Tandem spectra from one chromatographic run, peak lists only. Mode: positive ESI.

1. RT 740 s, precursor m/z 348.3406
• 86.095 67
• 95.083 54
• 112.076 100
• 140.109 39
• 166.119 42
• 245.228 37
• 263.235 94
• 346.311 37

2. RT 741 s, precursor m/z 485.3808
• 100.044 18
• 219.062 17
• 228.235 56
• 229.229 27
• 246.246 19
• 255.230 18
• 283.264 100
• 284.268 28
• 483.381 29

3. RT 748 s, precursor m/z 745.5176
• 131.086 18
• 184.080 17
• 306.318 16
• 307.226 22
• 312.270 15
• 324.314 13
• 469.276 15
• 491.263 100
• 492.274 21
• 495.290 48
• 496.287 14
• 497.319 13
• 550.524 13
• 623.416 17

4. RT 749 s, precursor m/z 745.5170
• 91.035 7
• 95.087 9
• 97.025 10
• 184.073 27
• 243.087 9
• 307.234 14
• 311.263 9
• 469.289 8
• 491.259 100
• 492.264 33
• 493.272 10
• 495.290 65
• 496.301 13
• 617.448 8

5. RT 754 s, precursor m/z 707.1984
• 134.981 73
• 147.119 44
• 223.060 67
• 287.004 89
• 299.067 45
• 301.063 99
• 355.070 48
• 356.075 71
• 357.064 100
• 358.070 92
• 361.026 59
• 373.085 42
• 595.489 48
• 597.489 81

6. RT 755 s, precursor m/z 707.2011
• 223.065 93
• 225.063 37
• 285.013 43
• 286.013 37
• 287.011 36
• 299.064 67
• 301.063 59
• 355.071 69
• 356.068 57
• 357.070 100
• 358.068 47
• 361.031 52
• 373.093 44
• 431.088 50

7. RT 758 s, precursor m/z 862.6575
• 252.270 11
• 256.261 5
• 264.269 100
• 265.275 17
• 282.279 15
• 283.285 4
• 490.494 4
• 502.496 6
• 503.501 4
• 504.518 3
• 520.508 38
• 521.508 8
• 522.520 4
• 844.622 6

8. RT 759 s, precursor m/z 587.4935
• 109.100 65
• 121.100 55
• 133.102 55
• 135.116 65
• 159.118 58
• 161.131 74
• 215.181 60
• 233.191 60
• 261.221 78
• 309.244 100
• 335.257 98
• 495.417 78
• 558.018 54
• 569.459 90

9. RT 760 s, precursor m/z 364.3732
• 98.059 23
• 112.074 29
• 135.119 28
• 140.108 26
• 142.116 27
• 149.106 23
• 154.124 69
• 168.135 24
• 196.167 25
• 210.185 33
• 238.218 29
• 273.256 29
• 308.266 26
• 308.296 100

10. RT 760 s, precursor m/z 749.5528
• 217.195 18
• 235.208 11
• 261.225 33
• 309.243 100
• 310.249 26
• 335.258 35
• 336.260 13
• 337.252 11
• 342.276 17
• 355.264 27
• 356.269 11
• 369.248 12
• 373.279 11
• 587.463 18

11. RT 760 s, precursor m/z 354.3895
• 95.079 5
• 102.091 5
• 107.086 8
• 186.182 7
• 200.202 5
• 243.199 5
• 284.295 100
• 285.300 14

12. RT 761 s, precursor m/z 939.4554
• 187.140 4
• 491.269 4
• 493.276 5
• 494.290 4
• 519.297 4
• 771.423 11
• 771.499 100
• 772.503 50
• 773.511 13

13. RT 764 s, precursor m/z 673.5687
• 145.102 12
• 201.163 5
• 215.179 6
• 227.143 10
• 245.154 11
• 309.258 50
• 310.260 12
• 319.243 6
• 337.253 40
• 338.257 7
• 355.264 100
• 356.269 30
• 357.276 6
• 373.274 7

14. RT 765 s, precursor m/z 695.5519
• 319.224 26
• 323.255 40
• 337.231 28
• 337.257 21
• 339.258 20
• 395.258 100
• 409.256 20
• 524.503 22
• 552.536 70
• 553.556 23

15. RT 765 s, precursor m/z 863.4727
• 184.895 2
• 233.182 3
• 264.271 3
• 462.182 2
• 695.385 3
• 695.521 100
• 696.522 41
• 697.528 13

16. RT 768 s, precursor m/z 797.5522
• 184.075 8
• 203.053 2
• 243.085 4
• 335.264 7
• 336.263 2
• 497.314 5
• 519.294 100
• 520.297 30
• 521.305 7
• 522.305 2
• 538.510 4

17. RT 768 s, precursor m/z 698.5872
• 245.226 3
• 250.254 5
• 262.184 3
• 262.253 100
• 263.259 19
• 264.270 3
• 280.264 13
• 281.268 4
• 500.484 7
• 502.503 4
• 518.494 12
• 519.503 4
• 695.514 8
• 696.526 7

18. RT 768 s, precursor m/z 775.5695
• 135.118 8
• 145.101 8
• 184.070 7
• 185.135 8
• 199.145 8
• 243.208 8
• 259.203 11
• 261.223 18
• 335.258 100
• 336.264 18
• 595.477 9
• 613.482 18
• 614.489 14
• 772.507 8

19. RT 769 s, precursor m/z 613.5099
• 121.101 46
• 133.100 37
• 135.116 41
• 145.101 46
• 147.116 47
• 159.118 41
• 161.133 43
• 173.132 47
• 259.206 41
• 261.222 79
• 333.242 39
• 335.259 100
• 337.275 42
• 595.471 54

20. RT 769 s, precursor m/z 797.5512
• 261.223 3
• 335.258 8
• 336.263 3
• 497.310 3
• 519.293 100
• 520.298 28
• 521.300 5

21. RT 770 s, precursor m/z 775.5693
• 133.099 8
• 135.117 6
• 145.101 7
• 159.116 8
• 173.133 7
• 259.210 8
• 261.222 22
• 262.226 7
• 335.259 100
• 336.263 21
• 337.274 6
• 369.245 9
• 613.480 18
• 614.485 8

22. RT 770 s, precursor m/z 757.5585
• 109.101 10
• 121.100 8
• 123.115 9
• 135.116 12
• 147.116 8
• 149.134 8
• 161.133 9
• 171.119 7
• 173.133 12
• 184.073 100
• 261.221 27
• 335.260 30
• 336.259 9
• 405.263 10

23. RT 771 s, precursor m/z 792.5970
• 109.100 7
• 121.099 4
• 135.116 4
• 161.133 6
• 184.075 8
• 243.210 5
• 259.207 8
• 261.223 22
• 335.259 100
• 336.259 24
• 337.268 5
• 519.291 22
• 595.466 10
• 613.488 4

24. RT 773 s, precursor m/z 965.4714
• 519.292 10
• 520.300 4
• 797.516 100
• 797.659 2
• 798.350 3
• 798.434 4
• 798.525 41
• 799.520 11

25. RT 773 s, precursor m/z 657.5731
• 147.116 11
• 149.130 7
• 163.150 5
• 201.165 9
• 215.179 6
• 235.169 6
• 243.215 6
• 247.239 7
• 249.183 7
• 261.188 12
• 265.251 12
• 283.262 7
• 357.278 100
• 358.284 34

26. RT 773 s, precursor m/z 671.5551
• 227.147 14
• 245.154 21
• 299.256 36
• 300.260 15
• 309.260 71
• 310.265 20
• 310.313 47
• 318.051 12
• 319.243 12
• 337.254 57
• 355.264 100
• 356.267 25
• 654.544 23
• 655.546 17

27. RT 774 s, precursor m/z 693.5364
• 197.005 19
• 233.175 20
• 299.253 21
• 313.263 20
• 321.235 100
• 322.241 60
• 323.264 26
• 395.265 73
• 396.255 32
• 397.273 19
• 435.277 20
• 552.538 48
• 690.537 24

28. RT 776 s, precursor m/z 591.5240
• 95.085 13
• 109.101 14
• 121.101 17
• 123.116 15
• 131.085 14
• 135.116 14
• 261.223 55
• 309.333 15
• 310.310 67
• 311.313 22
• 313.273 100
• 314.276 27
• 327.336 19
• 335.260 74

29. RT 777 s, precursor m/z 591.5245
• 145.100 10
• 159.117 9
• 173.133 13
• 239.234 8
• 243.209 16
• 257.250 8
• 261.220 45
• 262.226 9
• 310.309 18
• 313.273 100
• 314.274 19
• 335.257 61
• 336.262 11
• 573.489 14

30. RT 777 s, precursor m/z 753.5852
• 121.098 6
• 147.120 5
• 159.119 8
• 233.235 5
• 243.209 11
• 261.222 29
• 262.220 6
• 313.273 100
• 314.276 24
• 317.248 7
• 335.258 46
• 336.262 14
• 573.490 10
• 627.445 5

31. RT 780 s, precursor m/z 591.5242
• 95.084 12
• 123.116 10
• 135.116 12
• 149.132 14
• 173.133 13
• 243.212 16
• 261.221 68
• 262.224 14
• 310.312 10
• 313.274 100
• 314.278 21
• 335.258 73
• 336.261 15
• 573.486 12

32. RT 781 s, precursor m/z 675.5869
• 135.118 5
• 163.146 5
• 195.139 6
• 215.180 12
• 221.153 7
• 229.194 5
• 243.209 6
• 247.168 11
• 261.186 5
• 265.251 5
• 283.258 8
• 339.270 5
• 357.279 100
• 358.283 21

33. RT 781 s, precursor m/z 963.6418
• 335.259 29
• 683.359 100
• 683.412 28
• 684.374 62
• 685.381 28
• 797.521 42

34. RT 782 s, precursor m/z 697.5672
• 189.165 12
• 264.272 32
• 321.241 37
• 323.256 67
• 324.259 19
• 325.267 11
• 336.321 13
• 357.275 11
• 363.213 20
• 397.270 100
• 398.269 28
• 419.240 14
• 420.243 13
• 695.521 37

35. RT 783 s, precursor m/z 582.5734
• 109.102 3
• 249.199 4
• 252.272 9
• 264.269 100
• 265.247 4
• 265.273 13
• 282.279 26
• 558.030 7
• 564.523 6

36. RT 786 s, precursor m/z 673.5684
• 161.132 21
• 163.143 9
• 165.091 10
• 216.188 12
• 245.232 11
• 247.173 11
• 253.256 17
• 263.238 16
• 275.205 13
• 281.251 16
• 299.258 50
• 339.265 12
• 357.278 100
• 358.289 35

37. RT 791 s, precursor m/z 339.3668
• 83.083 24
• 88.072 47
• 95.082 33
• 97.100 55
• 102.092 78
• 114.091 39
• 121.088 26
• 128.107 35
• 135.117 100
• 139.114 28
• 149.131 26
• 177.160 30
• 279.158 23
• 303.294 23

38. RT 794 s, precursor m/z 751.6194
• 135.116 7
• 175.149 5
• 189.167 4
• 195.138 6
• 215.180 9
• 221.154 5
• 235.172 3
• 249.179 4
• 261.186 3
• 275.197 6
• 339.275 9
• 357.279 100
• 358.285 33
• 359.288 12

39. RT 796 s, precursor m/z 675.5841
• 135.116 6
• 149.133 7
• 163.148 6
• 195.137 5
• 215.180 8
• 221.154 6
• 247.171 8
• 261.184 8
• 265.253 10
• 275.201 7
• 283.262 6
• 339.268 12
• 357.279 100
• 358.282 21

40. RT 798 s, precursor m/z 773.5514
• 127.037 8
• 128.042 8
• 184.074 9
• 311.258 18
• 335.261 19
• 473.322 11
• 493.280 10
• 495.293 100
• 496.297 25
• 497.294 9
• 519.292 80
• 520.291 16
• 521.307 11
• 729.438 9

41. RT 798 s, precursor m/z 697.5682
• 209.137 12
• 243.183 13
• 323.258 100
• 324.261 24
• 341.288 12
• 358.286 12
• 359.289 17
• 397.260 13
• 414.307 27
• 415.300 21

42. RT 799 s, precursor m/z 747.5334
• 109.100 4
• 121.103 5
• 184.076 4
• 239.239 5
• 307.229 10
• 313.278 4
• 357.277 15
• 469.277 6
• 491.261 100
• 492.271 22
• 493.272 5
• 497.310 53
• 498.315 16
• 499.314 5

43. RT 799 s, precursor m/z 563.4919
• 109.099 15
• 124.006 15
• 135.115 12
• 145.100 13
• 149.133 19
• 159.118 13
• 173.134 14
• 205.195 14
• 215.180 53
• 233.190 45
• 307.226 42
• 313.274 100
• 314.273 21
• 334.241 29

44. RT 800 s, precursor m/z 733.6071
• 135.116 9
• 149.133 16
• 163.148 7
• 177.165 8
• 181.124 7
• 195.138 15
• 221.154 15
• 235.171 7
• 263.199 7
• 339.268 8
• 357.279 100
• 358.281 25
• 359.293 48
• 360.299 11

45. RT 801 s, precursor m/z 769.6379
• 184.075 16
• 235.164 9
• 243.209 8
• 309.243 10
• 335.257 13
• 357.278 100
• 358.280 29
• 359.291 32
• 360.298 10
• 415.283 27
• 493.274 12
• 495.295 11
• 519.296 8
• 715.565 8

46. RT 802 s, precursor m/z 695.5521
• 103.050 6
• 120.085 6
• 283.242 6
• 321.239 100
• 322.245 14
• 340.276 7
• 397.284 8

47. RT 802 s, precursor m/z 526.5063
• 224.237 30
• 225.243 5
• 236.238 100
• 237.240 17
• 238.240 3
• 254.248 12
• 490.450 2

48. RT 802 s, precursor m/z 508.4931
• 123.044 5
• 183.068 5
• 224.236 28
• 236.200 9
• 236.238 100
• 237.212 8
• 237.245 14
• 254.242 12
• 478.473 5

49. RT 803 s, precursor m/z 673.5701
• 149.133 12
• 161.130 11
• 163.147 16
• 221.154 13
• 253.252 22
• 261.186 12
• 263.237 20
• 281.249 15
• 299.257 76
• 300.261 19
• 311.275 11
• 339.268 19
• 357.279 100
• 358.282 18

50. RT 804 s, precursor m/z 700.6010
• 119.084 4
• 252.266 10
• 253.267 3
• 256.262 3
• 264.268 100
• 265.273 19
• 266.273 4
• 282.281 14
• 490.501 3
• 520.505 9
• 521.515 4
• 682.571 2
• 697.534 5
• 698.541 3

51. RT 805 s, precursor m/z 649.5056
• 128.029 37
• 264.272 27
• 334.234 47
• 346.243 20
• 347.226 13
• 396.213 63
• 397.217 30
• 421.264 100
• 544.422 13
• 562.448 58
• 563.452 21
• 587.468 22
• 631.437 19
• 631.471 26

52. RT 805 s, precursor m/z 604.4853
• 109.100 10
• 123.117 9
• 239.202 9
• 253.176 8
• 253.218 36
• 254.215 7
• 270.248 14
• 334.240 100
• 335.243 21
• 348.260 14
• 352.254 11
• 376.249 8
• 586.444 13
• 587.451 11

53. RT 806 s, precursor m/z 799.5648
• 184.082 11
• 185.039 9
• 203.056 11
• 243.087 5
• 263.238 8
• 336.258 5
• 337.275 14
• 519.291 100
• 520.301 13
• 521.258 10
• 521.310 78
• 522.256 6
• 522.317 30
• 604.337 5

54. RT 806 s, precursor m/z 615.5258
• 93.071 54
• 95.085 48
• 109.099 46
• 119.086 53
• 121.099 88
• 161.129 48
• 175.150 57
• 187.147 71
• 259.204 79
• 261.224 100
• 263.232 53
• 335.256 84
• 337.277 48
• 597.486 71

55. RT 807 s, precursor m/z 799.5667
• 123.115 3
• 135.116 3
• 203.056 4
• 243.084 4
• 335.261 8
• 337.274 12
• 497.310 5
• 499.332 5
• 519.294 100
• 520.296 27
• 521.308 90
• 522.313 25
• 523.316 5
• 637.482 4

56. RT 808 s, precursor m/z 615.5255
• 109.100 43
• 121.102 38
• 135.116 52
• 149.133 45
• 161.133 36
• 173.133 42
• 187.149 38
• 189.163 35
• 261.222 73
• 335.258 100
• 337.275 99
• 523.448 37
• 541.462 37
• 597.486 55

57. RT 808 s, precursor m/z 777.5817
• 107.083 15
• 109.102 26
• 147.118 20
• 175.149 15
• 261.224 49
• 335.258 95
• 336.260 26
• 337.275 100
• 338.274 33
• 369.241 13
• 597.489 14
• 615.506 37
• 616.497 16
• 759.538 15

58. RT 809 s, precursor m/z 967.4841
• 519.294 9
• 520.297 4
• 521.310 3
• 522.324 5
• 799.528 100
• 800.540 41
• 801.535 17
• 802.532 4

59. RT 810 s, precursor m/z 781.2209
• 184.073 100
• 223.069 36
• 224.065 24
• 285.014 22
• 287.003 30
• 299.059 41
• 301.062 28
• 355.074 36
• 356.069 81
• 357.069 68
• 358.072 25
• 359.026 39
• 361.031 43
• 429.082 23

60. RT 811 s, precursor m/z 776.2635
• 167.054 12
• 223.065 27
• 225.044 18
• 285.014 22
• 299.062 62
• 300.064 17
• 355.071 100
• 356.069 30
• 357.072 23
• 359.031 52
• 360.026 12
• 371.103 29
• 373.084 13
• 429.086 14

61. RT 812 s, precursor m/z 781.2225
• 223.064 55
• 224.064 31
• 225.048 31
• 285.011 35
• 287.010 34
• 299.064 75
• 301.061 45
• 355.071 83
• 356.073 55
• 357.068 100
• 358.069 40
• 359.027 43
• 361.028 70
• 373.097 38

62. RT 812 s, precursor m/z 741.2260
• 149.045 15
• 167.055 51
• 225.044 27
• 239.095 43
• 281.052 11
• 285.011 9
• 299.062 100
• 300.062 23
• 301.059 16
• 344.978 15
• 355.072 12
• 359.027 53
• 360.030 16
• 415.037 22

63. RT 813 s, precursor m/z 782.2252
• 184.071 100
• 225.043 16
• 285.012 24
• 286.009 19
• 299.064 36
• 301.061 37
• 355.073 21
• 356.068 18
• 357.072 52
• 358.067 17
• 359.027 25
• 359.065 15
• 360.032 16
• 362.025 26

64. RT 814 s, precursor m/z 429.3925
• 135.081 7
• 149.095 14
• 163.111 27
• 165.090 100
• 166.093 12
• 175.109 8
• 177.091 34
• 187.110 9
• 191.107 29
• 201.130 9
• 205.122 25
• 219.137 15
• 233.153 7
• 247.168 7

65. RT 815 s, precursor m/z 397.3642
• 95.085 13
• 97.064 44
• 109.064 100
• 123.079 11
• 133.101 9
• 135.119 9
• 145.100 10
• 149.131 13
• 159.113 9
• 177.126 12
• 185.134 8
• 201.168 8
• 211.150 10
• 215.180 13

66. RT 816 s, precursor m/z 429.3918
• 137.095 6
• 149.096 13
• 163.112 17
• 165.091 100
• 166.094 10
• 173.133 4
• 175.111 10
• 177.090 23
• 179.108 4
• 187.111 6
• 191.106 24
• 205.123 20
• 219.138 11
• 233.154 7

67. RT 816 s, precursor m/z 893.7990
• 149.097 3
• 163.111 8
• 165.091 35
• 166.096 4
• 175.116 3
• 191.105 4
• 201.132 3
• 205.121 3
• 219.139 4
• 303.237 3
• 317.248 3
• 429.373 100
• 430.376 34
• 431.381 4

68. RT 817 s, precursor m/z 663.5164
• 113.018 15
• 121.102 22
• 128.030 29
• 163.147 18
• 421.231 21
• 421.267 100
• 437.193 15
• 494.488 18
• 495.267 27
• 535.304 22
• 551.335 15
• 576.452 62
• 577.474 19
• 645.482 21

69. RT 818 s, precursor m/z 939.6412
• 127.010 23
• 313.268 39
• 659.373 100
• 660.367 20
• 661.365 22
• 683.367 70

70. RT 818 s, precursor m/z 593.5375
• 95.078 11
• 109.103 11
• 147.118 12
• 187.146 8
• 189.167 9
• 239.239 7
• 257.240 12
• 263.235 19
• 310.313 23
• 313.275 100
• 314.280 18
• 337.275 63
• 338.272 17
• 575.505 13

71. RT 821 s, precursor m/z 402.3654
• 107.049 7
• 108.056 4
• 121.066 4
• 123.040 4
• 124.048 3
• 136.050 37
• 137.059 99
• 138.066 44
• 150.067 17
• 151.075 5
• 163.077 10
• 177.091 100
• 178.093 9
• 191.107 12

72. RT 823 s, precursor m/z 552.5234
• 119.087 4
• 149.063 3
• 205.029 3
• 221.236 3
• 250.255 20
• 251.255 3
• 262.212 5
• 262.254 100
• 263.257 20
• 264.268 4
• 280.258 18
• 361.117 3
• 424.329 4
• 550.636 5

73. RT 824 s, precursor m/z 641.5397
• 106.049 11
• 145.060 43
• 146.063 5
• 163.071 16
• 237.222 100
• 238.225 16
• 266.248 40
• 267.249 6
• 294.243 42
• 295.245 13
• 312.253 15
• 381.277 19
• 382.279 8
• 399.287 12

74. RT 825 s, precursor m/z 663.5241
• 128.031 17
• 334.236 20
• 403.254 12
• 421.268 100
• 422.267 16
• 435.283 6
• 495.267 5
• 558.451 12
• 576.460 72
• 577.460 35
• 578.473 5
• 602.494 5
• 645.476 19
• 646.488 8

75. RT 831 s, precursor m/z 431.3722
• 137.057 15
• 151.075 39
• 163.114 20
• 165.052 10
• 165.091 100
• 166.093 18
• 167.070 53
• 168.071 10
• 177.090 29
• 179.109 11
• 191.105 10
• 193.086 16
• 205.122 27
• 207.101 11

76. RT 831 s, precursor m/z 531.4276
• 139.109 5
• 149.094 13
• 164.082 35
• 165.093 100
• 166.094 9
• 205.122 9
• 256.263 27
• 257.269 9
• 260.241 23
• 262.251 17
• 265.109 26
• 273.263 6
• 430.383 36
• 431.389 13

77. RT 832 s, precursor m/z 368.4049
• 130.157 77
• 179.060 16
• 187.191 18
• 256.262 22
• 312.331 100
• 313.327 18

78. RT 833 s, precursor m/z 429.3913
• 137.096 9
• 139.075 7
• 149.093 11
• 151.075 7
• 163.111 14
• 165.091 100
• 166.095 12
• 167.072 11
• 175.111 7
• 177.090 15
• 191.107 23
• 205.120 15
• 219.138 11
• 233.150 8

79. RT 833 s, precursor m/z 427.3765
• 119.086 6
• 137.095 9
• 149.096 20
• 163.113 20
• 164.085 8
• 165.091 100
• 166.096 9
• 173.133 8
• 175.113 9
• 177.090 23
• 191.109 15
• 203.109 9
• 205.123 23
• 247.169 6

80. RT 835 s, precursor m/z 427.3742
• 149.093 11
• 163.114 11
• 164.085 10
• 165.091 100
• 166.092 5
• 175.112 13
• 177.089 18
• 186.104 5
• 191.106 17
• 201.124 8
• 203.105 5
• 205.122 12
• 219.137 7
• 233.154 5

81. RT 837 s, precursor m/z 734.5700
• 95.085 75
• 115.080 84
• 162.092 81
• 245.155 73
• 341.284 89
• 343.283 78
• 452.283 73
• 623.383 100
• 659.496 78

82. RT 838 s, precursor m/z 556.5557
• 240.199 6
• 240.266 14
• 252.269 55
• 253.278 11
• 268.263 15
• 270.278 100
• 271.281 22
• 288.292 7
• 312.288 8
• 502.493 7
• 520.504 36
• 521.513 18
• 538.517 57
• 539.525 28

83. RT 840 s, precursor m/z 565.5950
• 105.073 5
• 123.117 6
• 197.134 5
• 281.280 11
• 282.279 94
• 283.286 26
• 284.289 5
• 299.310 18
• 309.324 9
• 310.311 100
• 311.314 26
• 327.310 7
• 327.338 15
• 328.344 6

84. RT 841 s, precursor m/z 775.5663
• 127.039 8
• 145.049 7
• 239.242 13
• 243.076 7
• 261.215 7
• 313.275 24
• 314.277 7
• 335.265 14
• 475.327 14
• 497.309 100
• 498.312 26
• 499.312 6
• 519.296 81
• 520.289 15

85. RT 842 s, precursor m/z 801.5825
• 117.060 6
• 243.090 8
• 299.147 6
• 313.709 6
• 337.294 7
• 338.280 6
• 521.310 100
• 522.317 23
• 523.318 24
• 524.299 6
• 799.171 5
• 799.543 6

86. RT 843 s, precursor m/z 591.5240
• 95.085 13
• 109.102 11
• 121.099 11
• 135.119 12
• 149.133 10
• 173.134 8
• 239.237 9
• 243.211 13
• 261.222 50
• 262.223 13
• 313.274 100
• 314.280 24
• 335.259 68
• 336.261 16

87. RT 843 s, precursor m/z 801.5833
• 95.086 5
• 123.123 5
• 161.134 5
• 263.232 6
• 299.142 7
• 337.279 15
• 429.280 6
• 499.329 8
• 521.197 4
• 521.310 100
• 522.258 7
• 522.314 26
• 523.315 7
• 799.561 6

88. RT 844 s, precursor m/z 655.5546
• 106.048 29
• 116.033 13
• 145.061 100
• 163.070 11
• 233.225 42
• 251.236 75
• 280.264 81
• 281.263 11
• 298.277 12
• 308.259 96
• 309.262 25
• 326.268 27
• 395.289 35
• 413.301 31

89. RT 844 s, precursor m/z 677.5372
• 128.030 19
• 348.249 15
• 417.265 8
• 435.286 100
• 436.289 21
• 544.474 8
• 572.465 11
• 590.474 85
• 591.484 28
• 592.469 11
• 615.500 8
• 659.498 27
• 660.497 9
• 661.498 6

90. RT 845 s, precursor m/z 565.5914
• 281.296 20
• 282.279 100
• 283.281 17
• 284.282 3
• 299.306 25
• 300.307 4
• 309.328 17
• 310.233 3
• 310.310 94
• 311.315 24
• 312.313 2
• 327.337 20
• 328.341 5

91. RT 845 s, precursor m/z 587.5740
• 105.070 18
• 135.115 16
• 137.128 13
• 159.115 18
• 261.220 17
• 287.953 15
• 335.262 18
• 393.967 17
• 493.992 18
• 558.015 100
• 586.049 53

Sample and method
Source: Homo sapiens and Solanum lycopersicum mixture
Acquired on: maXis
Run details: extract: 70/30 methanol/water, SPE Oasis HLB; serum percent: 0; material: mixture of human serum (NIST SRM 1950), human fecal extracts and tomato seedling extract
Dataset: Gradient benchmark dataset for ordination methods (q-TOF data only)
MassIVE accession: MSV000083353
